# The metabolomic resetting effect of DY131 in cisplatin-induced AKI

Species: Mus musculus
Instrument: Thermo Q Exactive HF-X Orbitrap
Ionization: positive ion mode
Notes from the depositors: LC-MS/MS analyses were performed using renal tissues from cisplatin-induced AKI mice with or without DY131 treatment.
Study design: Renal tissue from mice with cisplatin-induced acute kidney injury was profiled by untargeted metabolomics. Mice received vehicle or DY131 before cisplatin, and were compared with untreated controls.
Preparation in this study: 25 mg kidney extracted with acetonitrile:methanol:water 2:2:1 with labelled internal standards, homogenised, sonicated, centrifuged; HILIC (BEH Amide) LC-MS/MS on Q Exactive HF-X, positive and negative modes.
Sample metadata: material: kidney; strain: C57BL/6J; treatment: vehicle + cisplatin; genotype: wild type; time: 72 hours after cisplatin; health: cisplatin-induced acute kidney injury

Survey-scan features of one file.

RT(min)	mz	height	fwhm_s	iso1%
0.38	133.1	6.0e5	3	-
0.40	127.0	5.5e5	4	-
0.43	369.3	7.1e5	3	-
0.48	134.1	2.1e7	4	9
0.48	175.1	9.1e5	4	10
0.48	132.0	6.0e5	4	-
0.51	998.3	7.7e5	3	97
0.52	682.5	2.0e6	4	43
0.52	355.1	1.3e6	4	23
0.52	850.3	1.3e6	4	85
0.52	663.4	1.3e6	4	-
0.52	730.5	1.2e6	4	59
0.52	385.3	1.2e6	5	-
0.52	924.3	1.1e6	4	81
0.52	371.1	1.0e6	4	26
0.52	776.2	1.0e6	3	79
0.52	684.6	9.6e5	5	43
0.52	658.5	7.9e5	4	46
0.52	536.2	7.4e5	4	44
0.52	610.2	6.7e5	4	56
0.52	706.5	6.6e5	3	-
0.52	322.1	6.1e5	4	-
0.52	429.1	4.9e5	4	-
0.52	445.1	4.9e5	4	-
0.52	248.1	4.6e5	5	-
0.52	223.1	4.4e5	4	-
0.54	337.3	1.4e6	5	-
0.54	429.4	9.1e5	4	-
0.54	446.4	8.9e5	3	-
0.54	430.4	7.3e5	3	-
0.54	718.6	6.1e5	3	-
0.54	313.3	5.5e5	4	-
0.54	634.5	4.5e5	4	42
0.57	628.6	2.8e6	5	-
0.57	376.3	2.7e6	3	-
0.57	646.6	2.6e6	4	47
0.57	262.2	1.6e6	3	17
0.57	282.3	1.4e6	3	-
0.57	602.6	1.3e6	4	41
0.57	630.6	1.0e6	4	51
